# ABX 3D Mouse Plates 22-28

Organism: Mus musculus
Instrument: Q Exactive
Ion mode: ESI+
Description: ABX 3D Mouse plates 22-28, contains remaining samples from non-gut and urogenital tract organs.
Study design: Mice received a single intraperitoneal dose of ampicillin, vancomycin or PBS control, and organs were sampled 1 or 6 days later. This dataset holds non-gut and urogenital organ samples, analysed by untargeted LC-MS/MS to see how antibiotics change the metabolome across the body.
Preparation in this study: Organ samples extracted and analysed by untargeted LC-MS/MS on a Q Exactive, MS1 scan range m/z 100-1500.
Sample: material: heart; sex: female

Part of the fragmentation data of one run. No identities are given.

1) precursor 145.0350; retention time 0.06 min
mz	Rel. Int.
84.960	10
97.008	5
104.009	4
121.966	13
122.019	100

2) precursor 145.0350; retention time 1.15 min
mz	Rel. Int.
84.960	11
97.008	7
104.008	5
121.966	6
122.019	100

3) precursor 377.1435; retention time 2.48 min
mz	Rel. Int.
57.034	4
69.034	12
172.086	7
243.087	100

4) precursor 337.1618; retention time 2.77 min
mz	Rel. Int.
85.981	6
262.826	8
337.162	100

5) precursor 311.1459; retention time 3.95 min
mz	Rel. Int.
58.994	4
85.028	5
156.011	19
156.076	6
311.145	100

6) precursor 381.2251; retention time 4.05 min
mz	Rel. Int.
52.912	5
57.971	6
184.073	10
247.291	6
381.227	100

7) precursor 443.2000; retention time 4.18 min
mz	Rel. Int.
78.921	3
129.837	3
229.075	11
261.107	3
269.105	4
299.859	3
333.173	5
351.183	16
369.195	17
387.207	4
443.201	100

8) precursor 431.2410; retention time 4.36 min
mz	Rel. Int.
69.071	8
79.054	7
80.940	8
83.087	7
91.054	10
93.070	10
111.044	9
119.085	10
321.898	9
376.822	8
431.243	100

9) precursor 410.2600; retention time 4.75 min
mz	Rel. Int.
83.085	15
91.055	14
128.913	17
147.080	25
151.112	16
287.338	16
410.259	100

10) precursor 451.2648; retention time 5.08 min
mz	Rel. Int.
93.928	3
172.044	3
184.073	6
214.038	3
281.136	4
285.131	3
414.001	3
418.056	3
451.267	100

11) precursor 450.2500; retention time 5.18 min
mz	Rel. Int.
57.034	4
75.004	5
91.054	6
126.953	5
152.004	4
269.100	7
271.867	5
450.254	100

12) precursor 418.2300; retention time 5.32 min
mz	Rel. Int.
52.044	6
81.070	12
109.101	7
121.101	7
131.086	7
181.796	8
262.896	7
289.004	7
356.015	7
418.227	100

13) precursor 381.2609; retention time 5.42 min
mz	Rel. Int.
147.009	5
216.770	4
267.739	4
381.262	100

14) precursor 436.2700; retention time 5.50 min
mz	Rel. Int.
80.031	8
88.928	9
93.076	8
183.134	9
184.073	20
224.225	9
344.356	10
436.274	100

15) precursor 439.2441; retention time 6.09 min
mz	Rel. Int.
81.070	2
86.096	3
184.073	23
439.245	100

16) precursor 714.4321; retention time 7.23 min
mz	Rel. Int.
50.070	3
57.070	3
86.096	42
125.000	5
146.981	6
147.050	4
184.073	100
217.788	3
219.894	4
302.791	4
341.304	4
531.364	18
628.974	5
639.449	4
655.356	7
666.508	4

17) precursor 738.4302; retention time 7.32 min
mz	Rel. Int.
86.096	28
104.107	5
125.000	6
184.073	100
185.077	13
555.365	8

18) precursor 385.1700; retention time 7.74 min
mz	Rel. Int.
131.000	10
140.984	26
143.000	9
167.000	16
170.995	28
174.990	36
177.022	9
181.016	8
185.010	22
189.005	100
191.000	8
199.026	9
209.011	21
211.025	27
223.026	16
225.042	9
277.072	9
385.168	79

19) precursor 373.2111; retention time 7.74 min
mz	Rel. Int.
189.052	2
331.223	13
373.210	100

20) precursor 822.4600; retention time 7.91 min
mz	Rel. Int.
86.096	30
88.997	16
124.999	8
146.981	9
184.073	100
327.226	62
328.228	5
430.174	9
822.466	3

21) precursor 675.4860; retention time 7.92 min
mz	Rel. Int.
56.965	5
86.096	5
184.073	23
201.122	5
220.136	5
319.194	100
320.197	10
321.210	50
337.205	82
339.220	85
340.223	6
395.245	7

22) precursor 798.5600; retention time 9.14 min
mz	Rel. Int.
86.096	16
184.073	100
252.268	9
264.268	40
265.272	25

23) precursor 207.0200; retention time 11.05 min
mz	Rel. Int.
115.964	100
133.974	27
165.991	6
184.001	10

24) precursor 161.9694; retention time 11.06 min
mz	Rel. Int.
70.035	90
79.937	87
84.078	100
